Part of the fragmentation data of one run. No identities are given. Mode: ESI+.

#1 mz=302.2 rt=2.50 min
(70.9,0.090)
(85.3,0.167)
(88.7,0.065)
(92.4,0.131)
(92.4,0.151)
(92.5,0.091)
(120.2,0.069)
(123.1,0.137)
(129.1,0.085)
(129.1,0.094)
(129.2,0.078)
(141.1,0.050)
(192.9,0.119)
(192.9,0.080)
(193.0,0.080)
(193.1,0.106)
(200.5,0.133)
(207.6,0.060)
(225.1,1.000)
(258.1,0.066)
(262.8,0.109)
(283.7,0.260)

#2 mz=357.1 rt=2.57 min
(85.3,0.081)
(92.4,0.043)
(92.4,0.053)
(92.5,0.045)
(92.5,0.039)
(129.1,0.034)
(129.1,0.043)
(129.1,0.049)
(181.1,0.605)
(192.8,0.046)
(192.8,0.040)
(192.9,0.039)
(193.0,0.039)
(199.6,0.034)
(200.5,0.062)
(207.6,0.038)
(247.1,0.067)
(283.7,0.099)
(287.0,0.058)
(339.1,1.000)
(341.3,0.146)
(343.2,0.039)

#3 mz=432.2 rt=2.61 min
(120.1,0.057)
(129.1,0.113)
(129.1,0.117)
(168.2,0.059)
(173.0,0.059)
(186.1,0.264)
(192.8,0.122)
(192.9,0.143)
(193.0,0.135)
(193.1,0.104)
(199.6,0.072)
(200.5,0.172)
(207.6,0.081)
(230.1,1.000)
(250.6,0.062)
(262.8,0.120)
(283.7,0.214)
(318.7,0.062)
(341.3,0.392)
(343.2,0.116)
(388.2,0.169)
(409.4,0.062)

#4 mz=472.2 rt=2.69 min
(129.1,0.093)
(129.1,0.110)
(129.2,0.061)
(129.2,0.057)
(129.3,0.055)
(143.0,0.079)
(191.8,0.064)
(192.8,0.112)
(193.0,0.105)
(199.6,0.055)
(200.5,0.128)
(262.8,0.078)
(273.4,0.055)
(283.7,0.203)
(296.1,1.000)
(319.0,0.070)
(341.3,0.352)
(343.2,0.093)
(348.9,0.059)
(353.2,0.056)
(448.5,0.046)
(467.1,0.181)

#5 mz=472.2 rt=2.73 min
(129.1,0.124)
(129.2,0.123)
(129.3,0.083)
(143.0,0.080)
(191.8,0.090)
(192.8,0.124)
(192.9,0.143)
(193.1,0.109)
(193.1,0.077)
(200.5,0.144)
(207.6,0.097)
(262.8,0.088)
(270.2,0.074)
(283.7,0.345)
(296.1,1.000)
(318.8,0.077)
(319.0,0.082)
(341.3,0.437)
(343.2,0.123)
(348.9,0.084)
(383.8,0.074)
(467.1,0.267)

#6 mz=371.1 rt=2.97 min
(92.5,0.083)
(92.5,0.093)
(92.6,0.070)
(100.0,0.036)
(129.2,0.074)
(143.0,0.083)
(147.1,0.054)
(173.1,0.045)
(192.9,0.062)
(193.0,0.077)
(193.1,0.070)
(193.1,0.083)
(197.1,0.035)
(200.5,0.101)
(239.5,0.067)
(262.8,0.073)
(279.0,0.033)
(283.7,0.178)
(319.2,0.053)
(341.3,0.179)
(343.2,0.084)
(355.1,1.000)

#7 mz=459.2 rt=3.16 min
(129.2,0.118)
(129.2,0.126)
(129.2,0.090)
(129.2,0.087)
(129.3,0.097)
(129.3,0.094)
(192.9,0.112)
(193.0,0.169)
(193.0,0.122)
(193.1,0.101)
(194.0,0.314)
(197.1,0.429)
(199.6,0.116)
(200.5,0.165)
(262.8,0.104)
(270.2,0.088)
(283.1,0.471)
(283.7,0.242)
(326.1,1.000)
(341.3,0.394)
(343.2,0.144)
(441.2,0.130)

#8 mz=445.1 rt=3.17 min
(129.1,0.087)
(129.2,0.088)
(129.2,0.109)
(143.0,0.062)
(168.2,0.056)
(173.1,0.061)
(192.9,0.090)
(193.1,0.098)
(193.1,0.102)
(193.3,0.057)
(200.5,0.139)
(207.6,0.076)
(262.8,0.095)
(283.7,0.223)
(341.0,0.108)
(341.3,0.322)
(343.2,0.118)
(348.9,0.072)
(353.2,0.103)
(357.1,0.204)
(359.0,0.060)
(429.1,1.000)

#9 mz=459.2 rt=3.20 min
(129.2,0.109)
(129.2,0.108)
(129.3,0.110)
(129.3,0.089)
(192.9,0.151)
(193.0,0.187)
(193.0,0.092)
(193.1,0.110)
(193.2,0.118)
(194.0,0.367)
(197.1,0.350)
(199.6,0.095)
(200.5,0.143)
(262.8,0.134)
(283.1,0.733)
(283.7,0.258)
(319.0,0.097)
(326.1,1.000)
(341.2,0.090)
(341.3,0.443)
(343.2,0.162)
(441.2,0.123)

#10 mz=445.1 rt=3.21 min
(120.2,0.091)
(129.2,0.127)
(129.2,0.117)
(129.2,0.095)
(143.0,0.129)
(191.8,0.107)
(192.9,0.138)
(193.0,0.107)
(193.0,0.102)
(193.1,0.170)
(199.6,0.106)
(200.5,0.204)
(207.6,0.106)
(239.5,0.115)
(262.8,0.130)
(283.7,0.269)
(341.3,0.459)
(343.2,0.128)
(348.9,0.090)
(357.0,0.101)
(359.0,0.082)
(429.1,1.000)

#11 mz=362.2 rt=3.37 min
(85.3,0.125)
(92.4,0.058)
(92.5,0.090)
(92.5,0.067)
(92.6,0.059)
(129.1,0.065)
(129.2,0.087)
(132.1,0.091)
(192.8,0.066)
(192.9,0.080)
(193.0,0.076)
(200.5,0.090)
(231.1,1.000)
(262.8,0.059)
(283.7,0.137)
(298.1,0.130)
(316.2,0.114)
(318.9,0.058)
(326.1,0.287)
(341.3,0.225)
(343.2,0.071)
(344.1,0.833)

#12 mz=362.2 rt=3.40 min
(85.3,0.253)
(92.4,0.161)
(92.4,0.163)
(92.5,0.215)
(92.5,0.151)
(92.5,0.121)
(92.5,0.119)
(192.8,0.148)
(192.9,0.139)
(192.9,0.122)
(193.0,0.123)
(193.0,0.159)
(193.1,0.153)
(200.5,0.155)
(231.1,1.000)
(262.8,0.140)
(283.7,0.324)
(298.1,0.212)
(326.1,0.250)
(341.3,0.460)
(343.2,0.142)
(344.1,0.751)

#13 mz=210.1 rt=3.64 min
(191.1,0.260)
(192.1,1.000)
(193.1,0.476)

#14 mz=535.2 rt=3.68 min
(191.1,0.067)
(192.1,0.264)
(193.1,0.104)
(210.1,1.000)

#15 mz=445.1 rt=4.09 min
(120.2,0.112)
(129.1,0.126)
(129.2,0.118)
(129.3,0.157)
(143.0,0.112)
(191.7,0.100)
(192.9,0.127)
(193.0,0.162)
(193.1,0.135)
(193.2,0.100)
(193.3,0.088)
(200.5,0.143)
(207.6,0.101)
(262.8,0.129)
(273.4,0.087)
(283.7,0.287)
(319.1,0.089)
(341.0,0.097)
(341.3,0.435)
(343.2,0.144)
(348.9,0.086)
(429.1,1.000)

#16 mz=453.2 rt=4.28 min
(129.2,0.121)
(129.2,0.107)
(143.0,0.091)
(166.1,0.145)
(191.8,0.100)
(192.9,0.091)
(192.9,0.101)
(193.0,0.092)
(193.1,0.096)
(200.5,0.128)
(207.6,0.088)
(239.6,0.090)
(262.8,0.136)
(270.1,0.087)
(281.1,0.319)
(283.7,0.228)
(288.1,1.000)
(341.3,0.290)
(343.2,0.124)
(407.2,0.121)
(417.1,0.098)
(435.1,0.423)

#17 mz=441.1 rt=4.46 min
(120.2,0.038)
(129.2,0.057)
(129.2,0.056)
(129.2,0.040)
(129.3,0.047)
(192.9,0.039)
(193.0,0.079)
(193.1,0.078)
(193.1,0.054)
(193.1,0.046)
(193.1,0.041)
(199.6,0.050)
(200.5,0.086)
(247.1,0.039)
(262.8,0.050)
(283.7,0.124)
(319.1,0.043)
(341.3,0.200)
(343.2,0.046)
(348.9,0.047)
(406.1,0.075)
(423.1,1.000)

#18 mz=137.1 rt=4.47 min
(51.9,0.107)
(54.0,0.109)
(54.0,0.143)
(54.1,0.304)
(54.1,0.389)
(54.1,0.456)
(54.1,0.273)
(54.1,0.247)
(61.9,0.057)
(69.4,0.294)
(69.5,0.229)
(70.9,0.074)
(81.1,0.218)
(85.3,0.269)
(91.1,0.070)
(93.1,0.196)
(95.1,0.335)
(109.1,1.000)
(119.0,0.394)
(120.1,0.702)
(129.1,0.098)
(129.2,0.168)

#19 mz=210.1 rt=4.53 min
(54.1,0.197)
(54.1,0.285)
(54.1,0.303)
(54.1,0.220)
(54.1,0.148)
(69.5,0.198)
(69.5,0.146)
(70.9,0.081)
(85.3,0.151)
(92.5,0.135)
(122.1,0.322)
(129.1,0.065)
(129.2,0.081)
(164.1,0.079)
(168.1,1.000)
(171.0,0.052)
(192.1,0.057)
(192.9,0.067)
(192.9,0.076)
(193.0,0.118)
(193.1,0.105)
(193.2,0.100)

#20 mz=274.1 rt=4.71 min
(69.5,0.188)
(69.5,0.188)
(69.5,0.110)
(69.5,0.112)
(85.3,0.156)
(92.5,0.110)
(92.5,0.128)
(94.9,0.049)
(120.1,0.064)
(129.1,0.066)
(129.2,0.101)
(179.1,0.073)
(191.0,0.154)
(192.9,0.101)
(193.0,0.089)
(197.1,0.149)
(199.9,0.039)
(200.5,0.107)
(233.2,0.042)
(257.1,1.000)
(262.8,0.086)
(270.3,0.062)

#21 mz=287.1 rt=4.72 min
(69.5,0.078)
(69.5,0.107)
(69.5,0.070)
(70.9,0.033)
(85.3,0.085)
(92.5,0.083)
(124.1,0.030)
(129.2,0.060)
(143.0,0.032)
(177.1,1.000)
(193.0,0.079)
(193.1,0.046)
(193.1,0.053)
(200.5,0.072)
(262.8,0.056)
(283.7,0.121)

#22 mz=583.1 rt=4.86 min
(200.5,0.085)
(270.3,0.080)
(275.0,0.104)
(283.7,0.115)
(319.0,0.077)
(341.3,0.202)
(343.1,0.106)
(343.2,0.069)
(360.1,0.131)
(393.1,0.240)
(411.1,0.087)
(447.1,0.113)
(467.1,0.125)
(478.1,0.314)
(495.2,0.205)
(504.1,0.157)
(521.1,0.471)
(522.1,0.098)
(539.2,0.943)
(565.1,1.000)
(566.1,0.242)
(571.8,0.127)

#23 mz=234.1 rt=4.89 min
(54.1,0.062)
(54.1,0.190)
(54.1,0.205)
(54.1,0.171)
(54.1,0.277)
(54.1,0.155)
(69.5,0.153)
(76.9,0.041)
(85.3,0.136)
(101.0,0.036)
(143.0,0.116)
(168.2,0.049)
(169.1,0.037)
(171.0,0.041)
(188.1,0.062)
(190.1,0.067)
(192.0,0.325)
(192.9,0.057)
(193.0,0.082)
(193.1,0.088)
(216.0,1.000)
(219.0,0.742)

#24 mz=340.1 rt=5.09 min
(85.3,0.083)
(86.9,0.037)
(88.3,0.050)
(92.5,0.083)
(92.6,0.074)
(92.6,0.057)
(129.2,0.074)
(129.3,0.054)
(143.0,0.068)
(164.1,0.692)
(165.1,1.000)
(168.2,0.031)
(173.1,0.082)
(193.1,0.066)
(193.2,0.051)
(193.2,0.055)
(200.5,0.081)
(262.8,0.064)
(283.7,0.111)
(319.0,0.035)
(319.2,0.037)
(323.1,0.031)

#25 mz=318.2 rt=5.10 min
(85.3,0.162)
(92.5,0.122)
(92.5,0.143)
(92.5,0.176)
(92.5,0.132)
(92.6,0.156)
(129.2,0.123)
(129.3,0.122)
(139.1,0.299)
(143.0,0.158)
(173.1,0.206)
(193.0,0.123)
(193.0,0.164)
(193.1,0.114)
(193.1,0.127)
(193.1,0.118)
(200.5,0.151)
(241.1,1.000)
(262.8,0.125)
(282.2,0.265)
(283.7,0.300)
(300.2,0.401)

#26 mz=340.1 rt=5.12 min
(85.3,0.150)
(85.3,0.075)
(92.5,0.089)
(92.5,0.116)
(92.5,0.084)
(92.5,0.094)
(92.6,0.087)
(92.6,0.100)
(129.2,0.085)
(129.3,0.076)
(143.0,0.072)
(164.1,0.626)
(165.1,1.000)
(173.1,0.101)
(193.0,0.076)
(193.1,0.104)
(193.2,0.081)
(193.2,0.071)
(193.2,0.072)
(200.5,0.119)
(211.1,0.075)
(283.7,0.170)

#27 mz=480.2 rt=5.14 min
(120.2,0.123)
(129.2,0.129)
(129.3,0.166)
(129.3,0.104)
(143.0,0.112)
(171.0,0.086)
(191.8,0.104)
(193.0,0.171)
(193.1,0.120)
(193.2,0.153)
(199.6,0.113)
(200.5,0.154)
(203.1,0.888)
(207.6,0.125)
(262.8,0.128)
(283.7,0.288)
(304.2,1.000)
(319.1,0.087)
(341.3,0.349)
(343.2,0.150)
(467.2,0.307)
(474.9,0.133)

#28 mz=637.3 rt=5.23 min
(191.8,0.175)
(193.0,0.122)
(193.0,0.160)
(193.1,0.111)
(193.1,0.120)
(193.1,0.143)
(193.2,0.108)
(193.3,0.119)
(200.5,0.209)
(207.6,0.123)
(239.5,0.167)
(262.8,0.137)
(283.7,0.340)
(341.3,0.517)
(343.2,0.151)
(397.3,0.348)
(443.3,1.000)
(467.2,0.332)
(474.9,0.115)
(572.1,0.346)
(591.3,0.612)
(625.7,0.106)

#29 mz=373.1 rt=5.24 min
(92.5,0.066)
(92.5,0.070)
(92.6,0.059)
(92.6,0.053)
(120.2,0.044)
(129.2,0.050)
(143.0,0.036)
(179.1,0.067)
(193.0,0.066)
(193.1,0.074)
(193.2,0.059)
(193.2,0.060)
(197.1,1.000)
(200.5,0.077)
(207.6,0.046)
(262.8,0.043)
(283.7,0.105)
(319.2,0.031)
(341.3,0.188)
(343.2,0.045)
(348.9,0.033)
(357.1,0.087)

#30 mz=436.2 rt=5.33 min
(120.2,0.072)
(129.2,0.157)
(129.2,0.095)
(129.3,0.089)
(143.0,0.072)
(192.9,0.139)
(193.0,0.151)
(193.1,0.157)
(193.2,0.127)
(193.2,0.088)
(195.1,0.185)
(199.6,0.087)
(200.5,0.182)
(207.6,0.095)
(262.8,0.092)
(283.7,0.289)
(297.1,0.079)
(315.1,1.000)
(319.0,0.115)
(341.3,0.420)
(343.2,0.150)
(353.2,0.086)

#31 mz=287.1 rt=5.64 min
(69.5,0.088)
(69.5,0.086)
(69.5,0.113)
(69.5,0.060)
(69.5,0.113)
(69.5,0.068)
(69.5,0.072)
(69.6,0.060)
(69.6,0.079)
(85.3,0.106)
(92.5,0.079)
(92.5,0.070)
(129.2,0.060)
(129.3,0.068)
(177.1,1.000)
(193.0,0.056)
(193.1,0.054)
(193.2,0.073)
(193.2,0.059)
(200.5,0.077)
(262.8,0.066)
(283.7,0.131)

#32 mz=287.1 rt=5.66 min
(69.5,0.101)
(69.5,0.126)
(70.9,0.044)
(85.3,0.121)
(92.5,0.093)
(129.2,0.072)
(168.2,0.033)
(177.1,1.000)
(193.0,0.060)
(193.1,0.067)
(193.2,0.048)
(200.5,0.091)
(227.0,0.031)
(262.8,0.061)
(270.3,0.032)
(283.7,0.125)

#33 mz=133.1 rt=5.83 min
(54.1,0.133)
(54.1,0.103)
(54.1,0.103)
(54.1,0.064)
(69.5,0.101)
(85.3,0.065)
(91.1,0.413)
(92.5,0.057)
(105.1,1.000)

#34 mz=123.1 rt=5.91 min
(54.1,0.171)
(54.1,0.370)
(54.1,0.478)
(54.1,0.317)
(54.1,0.461)
(54.2,0.299)
(69.5,0.281)
(81.1,0.525)
(85.3,0.245)
(95.1,1.000)

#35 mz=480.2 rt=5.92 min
(120.2,0.041)
(129.3,0.042)
(129.3,0.033)
(129.3,0.039)
(143.0,0.045)
(191.8,0.039)
(193.1,0.055)
(193.2,0.043)
(193.2,0.031)
(193.3,0.044)
(193.3,0.040)
(200.5,0.052)
(203.1,0.120)
(239.5,0.037)
(262.8,0.038)
(283.7,0.071)
(304.2,1.000)
(341.3,0.136)
(343.2,0.033)
(467.2,0.080)
(474.9,0.036)

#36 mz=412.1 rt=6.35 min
(120.2,0.135)
(129.2,0.119)
(129.2,0.112)
(143.0,0.129)
(180.0,0.296)
(191.8,0.129)
(192.9,0.151)
(193.0,0.114)
(193.1,0.135)
(198.1,0.732)
(200.5,0.177)
(239.5,0.105)
(280.1,0.741)
(283.7,0.251)
(287.1,1.000)
(293.2,0.188)
(307.1,0.130)
(325.2,0.718)
(341.3,0.379)
(341.4,0.143)
(360.2,0.165)
(394.2,0.127)

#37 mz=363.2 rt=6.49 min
(85.3,0.065)
(92.5,0.061)
(92.5,0.046)
(121.1,0.056)
(192.9,0.046)
(193.0,0.064)
(200.5,0.051)
(227.1,0.069)
(239.1,0.061)
(249.2,0.054)
(265.2,0.049)
(267.2,0.200)
(269.2,0.082)
(279.2,0.079)
(281.2,0.072)
(283.7,0.083)
(291.2,0.181)
(309.2,0.521)
(327.2,1.000)
(341.3,0.130)
(343.2,0.049)
(345.2,0.258)

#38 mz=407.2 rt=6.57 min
(129.2,0.094)
(129.2,0.114)
(143.0,0.130)
(193.0,0.108)
(193.0,0.181)
(193.1,0.135)
(193.2,0.117)
(193.2,0.093)
(200.5,0.116)
(231.1,0.134)
(233.0,0.203)
(239.5,0.104)
(262.8,0.127)
(276.1,0.220)
(283.7,0.240)
(294.1,0.676)
(304.1,0.126)
(318.1,0.113)
(319.2,0.102)
(322.1,1.000)
(341.3,0.332)
(343.2,0.102)

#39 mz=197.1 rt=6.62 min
(54.1,0.123)
(54.1,0.323)
(54.1,0.363)
(54.1,0.356)
(54.1,0.445)
(54.1,0.281)
(69.5,0.316)
(70.9,0.110)
(85.3,0.218)
(92.5,0.194)
(129.2,0.096)
(130.1,0.193)
(134.1,1.000)
(137.1,0.204)
(143.0,0.162)
(151.1,0.799)
(154.1,0.224)
(169.1,0.663)
(179.1,0.215)
(192.9,0.113)
(193.0,0.166)
(193.2,0.096)

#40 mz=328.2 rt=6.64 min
(85.0,0.238)
(85.3,0.083)
(92.5,0.079)
(92.6,0.089)
(92.6,0.048)
(107.1,0.049)
(120.2,0.059)
(125.1,1.000)
(129.3,0.055)
(143.0,0.076)
(145.0,0.500)
(167.1,0.067)
(191.8,0.066)
(193.0,0.065)
(193.1,0.065)
(193.2,0.051)
(200.5,0.068)
(239.5,0.058)
(251.1,0.054)
(262.8,0.054)
(269.1,0.099)
(283.7,0.115)

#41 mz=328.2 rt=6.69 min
(85.3,0.088)
(92.5,0.075)
(92.6,0.047)
(120.2,0.050)
(129.2,0.038)
(129.2,0.049)
(143.0,0.049)
(167.1,0.609)
(185.1,0.329)
(191.0,0.193)
(192.9,0.046)
(193.0,0.044)
(193.0,0.070)
(193.1,0.034)
(193.2,0.037)
(200.5,0.056)
(207.6,0.043)
(262.8,0.055)
(269.1,1.000)
(283.7,0.089)
(293.1,0.071)
(319.1,0.035)

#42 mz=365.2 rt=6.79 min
(123.1,0.068)
(171.1,0.171)
(219.1,1.000)
(254.2,0.116)
(302.2,0.279)
(317.2,0.440)
(341.3,0.031)

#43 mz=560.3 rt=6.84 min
(193.1,0.068)
(199.6,0.060)
(200.5,0.086)
(262.8,0.064)
(283.7,0.144)
(295.2,0.352)
(313.2,0.708)
(331.2,1.000)
(341.3,0.242)
(343.2,0.071)
(349.2,0.730)
(367.2,0.483)
(447.2,0.125)
(459.2,0.168)
(467.2,0.133)
(471.2,0.160)
(474.9,0.060)
(489.2,0.417)
(507.3,0.724)
(525.3,0.270)
(542.3,0.097)
(543.3,0.067)

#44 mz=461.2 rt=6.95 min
(120.2,0.108)
(129.2,0.088)
(129.2,0.077)
(129.2,0.089)
(143.0,0.111)
(191.8,0.105)
(193.0,0.084)
(193.0,0.118)
(193.0,0.088)
(193.1,0.092)
(193.1,0.093)
(199.6,0.077)
(200.5,0.139)
(201.1,1.000)
(239.5,0.107)
(262.8,0.095)
(283.7,0.266)
(303.1,0.079)
(318.1,0.134)
(341.3,0.311)
(343.2,0.108)
(402.2,0.117)

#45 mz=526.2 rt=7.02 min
(143.0,0.087)
(159.0,0.138)
(193.1,0.074)
(200.5,0.073)
(239.6,0.074)
(271.2,0.094)
(272.2,0.074)
(283.7,0.096)
(317.0,0.406)
(331.2,0.383)
(332.2,0.193)
(335.1,0.267)
(341.3,0.202)
(343.2,0.063)
(349.2,0.462)
(350.2,0.196)
(353.1,0.720)
(467.1,0.115)
(489.2,0.108)
(490.3,0.074)
(507.3,1.000)
(508.3,0.717)

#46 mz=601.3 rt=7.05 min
(192.9,0.096)
(193.0,0.060)
(193.0,0.062)
(193.0,0.082)
(193.1,0.057)
(193.1,0.093)
(193.2,0.067)
(199.6,0.068)
(200.5,0.092)
(207.6,0.069)
(262.8,0.081)
(283.7,0.188)
(329.2,0.136)
(341.4,0.250)
(343.2,0.075)
(347.2,0.651)
(365.2,1.000)
(467.2,0.145)
(475.0,0.073)
(523.3,0.125)
(572.1,0.146)
(583.3,0.070)

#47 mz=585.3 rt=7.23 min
(191.8,0.085)
(192.9,0.087)
(192.9,0.090)
(193.0,0.082)
(193.1,0.087)
(200.5,0.102)
(262.8,0.090)
(283.2,0.093)
(283.7,0.166)
(295.2,0.125)
(301.2,0.542)
(313.2,0.165)
(319.2,0.442)
(331.2,0.650)
(341.3,0.294)
(343.2,0.096)
(349.2,1.000)
(467.2,0.175)
(489.2,0.367)
(507.3,0.709)
(525.3,0.787)
(572.1,0.143)

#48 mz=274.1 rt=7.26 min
(69.4,0.107)
(69.5,0.210)
(69.5,0.169)
(69.5,0.144)
(85.3,0.167)
(92.5,0.118)
(129.1,0.104)
(129.2,0.096)
(143.0,0.084)
(152.1,0.114)
(168.2,0.058)
(173.1,0.047)
(189.1,1.000)
(192.9,0.072)
(192.9,0.067)
(193.0,0.071)
(193.0,0.104)
(193.1,0.083)
(193.2,0.066)
(193.2,0.047)
(200.5,0.124)
(262.8,0.089)

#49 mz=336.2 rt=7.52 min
(85.3,0.136)
(92.5,0.076)
(92.5,0.118)
(92.5,0.086)
(92.5,0.101)
(92.6,0.076)
(120.2,0.089)
(129.2,0.098)
(143.0,0.092)
(147.1,0.332)
(175.1,0.511)
(191.8,0.078)
(193.0,0.084)
(193.0,0.085)
(193.1,0.085)
(193.1,0.146)
(200.5,0.097)
(207.6,0.084)
(239.5,0.076)
(262.8,0.084)
(277.1,1.000)
(283.7,0.165)

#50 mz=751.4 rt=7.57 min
(199.6,0.053)
(200.5,0.117)
(207.6,0.055)
(262.8,0.081)
(270.2,0.052)
(283.7,0.250)
(293.2,0.089)
(305.2,0.159)
(306.2,0.169)
(319.1,0.080)
(319.2,0.062)
(341.3,0.318)
(343.2,0.127)
(447.2,1.000)
(467.2,0.189)
(474.9,0.093)
(571.8,0.126)
(571.9,0.061)
(572.0,0.076)
(597.4,0.596)
(625.7,0.067)
(672.7,0.189)

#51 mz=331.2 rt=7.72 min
(85.3,0.049)
(92.5,0.056)
(157.1,0.046)
(185.1,0.084)
(195.1,0.046)
(203.1,0.040)
(213.1,0.063)
(221.1,0.046)
(225.2,0.045)
(231.1,0.057)
(249.1,0.159)
(251.2,0.045)
(253.2,0.126)
(255.2,0.094)
(267.2,0.130)
(271.2,0.054)
(277.2,0.445)
(283.2,0.041)
(283.7,0.052)
(287.2,0.052)
(295.2,0.555)
(313.2,1.000)

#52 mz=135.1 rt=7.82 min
(51.9,0.045)
(54.0,0.120)
(54.1,0.256)
(54.1,0.310)
(54.1,0.224)
(54.1,0.166)
(54.1,0.157)
(69.4,0.186)
(69.5,0.163)
(76.1,0.036)
(79.1,0.039)
(85.3,0.169)
(92.5,0.149)
(93.1,0.166)
(95.0,0.037)
(96.1,0.031)
(107.1,1.000)
(129.1,0.070)
(129.2,0.059)

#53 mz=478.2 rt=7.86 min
(129.1,0.063)
(129.2,0.089)
(129.2,0.079)
(129.2,0.080)
(143.0,0.072)
(191.8,0.084)
(192.9,0.064)
(193.0,0.075)
(193.0,0.076)
(193.0,0.079)
(193.0,0.084)
(193.1,0.087)
(193.2,0.067)
(200.5,0.107)
(207.6,0.064)
(262.8,0.074)
(283.7,0.196)
(302.2,1.000)
(341.4,0.272)
(343.2,0.067)
(467.2,0.173)
(474.9,0.082)

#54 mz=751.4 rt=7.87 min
(200.5,0.048)
(207.6,0.033)
(239.5,0.035)
(262.8,0.033)
(283.7,0.080)
(293.2,0.105)
(305.2,0.194)
(306.2,0.154)
(319.0,0.030)
(322.2,0.034)
(341.4,0.127)
(343.2,0.050)
(447.2,1.000)
(467.2,0.089)
(572.1,0.089)
(597.4,0.603)
(672.7,0.093)

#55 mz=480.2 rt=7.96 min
(120.1,0.052)
(129.1,0.061)
(129.1,0.059)
(129.2,0.054)
(129.2,0.062)
(129.2,0.058)
(192.9,0.063)
(192.9,0.060)
(192.9,0.053)
(193.0,0.063)
(193.0,0.066)
(193.0,0.068)
(199.6,0.055)
(200.5,0.075)
(207.6,0.051)
(262.8,0.073)
(283.7,0.155)
(304.2,0.970)
(333.1,1.000)
(341.3,0.255)
(343.2,0.081)
(467.2,0.155)

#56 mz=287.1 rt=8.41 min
(69.5,0.108)
(69.5,0.125)
(69.5,0.094)
(69.5,0.084)
(85.3,0.078)
(92.5,0.083)
(92.5,0.070)
(129.1,0.039)
(129.2,0.080)
(143.0,0.046)
(157.0,0.033)
(177.1,1.000)
(192.9,0.063)
(193.0,0.076)
(193.1,0.087)
(200.5,0.077)
(251.2,0.232)
(262.8,0.058)
(269.2,0.464)
(283.3,0.032)
(283.7,0.136)

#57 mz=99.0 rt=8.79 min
(54.1,0.150)
(54.1,0.304)
(54.1,0.380)
(54.1,0.296)
(54.1,0.196)
(55.0,1.000)
(69.5,0.257)
(70.9,0.089)
(76.9,0.051)
(79.0,0.055)
(85.3,0.219)
(90.9,0.049)
(92.5,0.166)

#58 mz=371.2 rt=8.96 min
(92.5,0.081)
(92.5,0.070)
(120.2,0.081)
(129.1,0.073)
(129.2,0.058)
(129.3,0.062)
(143.0,0.072)
(191.8,0.062)
(192.9,0.058)
(193.0,0.071)
(193.0,0.062)
(200.5,0.077)
(207.6,0.062)
(239.5,0.079)
(255.2,0.470)
(262.8,0.061)
(273.2,0.215)
(283.7,0.118)
(341.4,0.190)
(343.2,0.074)
(353.2,1.000)
(355.1,0.159)

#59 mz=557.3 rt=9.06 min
(143.0,0.176)
(191.8,0.114)
(192.9,0.097)
(192.9,0.112)
(192.9,0.109)
(193.0,0.127)
(193.0,0.113)
(193.1,0.091)
(200.5,0.126)
(207.6,0.105)
(239.5,0.112)
(262.8,0.120)
(283.7,0.258)
(285.3,1.000)
(341.4,0.188)
(341.4,0.257)
(343.2,0.123)
(461.3,0.104)
(467.2,0.221)
(474.9,0.118)
(521.3,0.268)
(539.3,0.585)

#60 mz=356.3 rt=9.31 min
(85.3,0.168)
(92.5,0.200)
(92.5,0.163)
(92.5,0.166)
(92.5,0.175)
(120.2,0.175)
(129.2,0.168)
(129.2,0.164)
(143.0,0.169)
(177.2,0.306)
(191.8,0.143)
(192.9,0.151)
(193.0,0.148)
(193.0,0.144)
(193.0,0.143)
(195.2,0.438)
(200.5,0.202)
(239.5,0.169)
(283.7,0.363)
(297.2,1.000)
(341.3,0.153)
(341.4,0.414)

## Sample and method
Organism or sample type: Homo sapiens
MS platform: LTQ Orbitrap
Material: urine
Treatment: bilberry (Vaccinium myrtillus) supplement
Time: 0 min
Method: positive ionization, DDA, LTQ Orbitrap
Study: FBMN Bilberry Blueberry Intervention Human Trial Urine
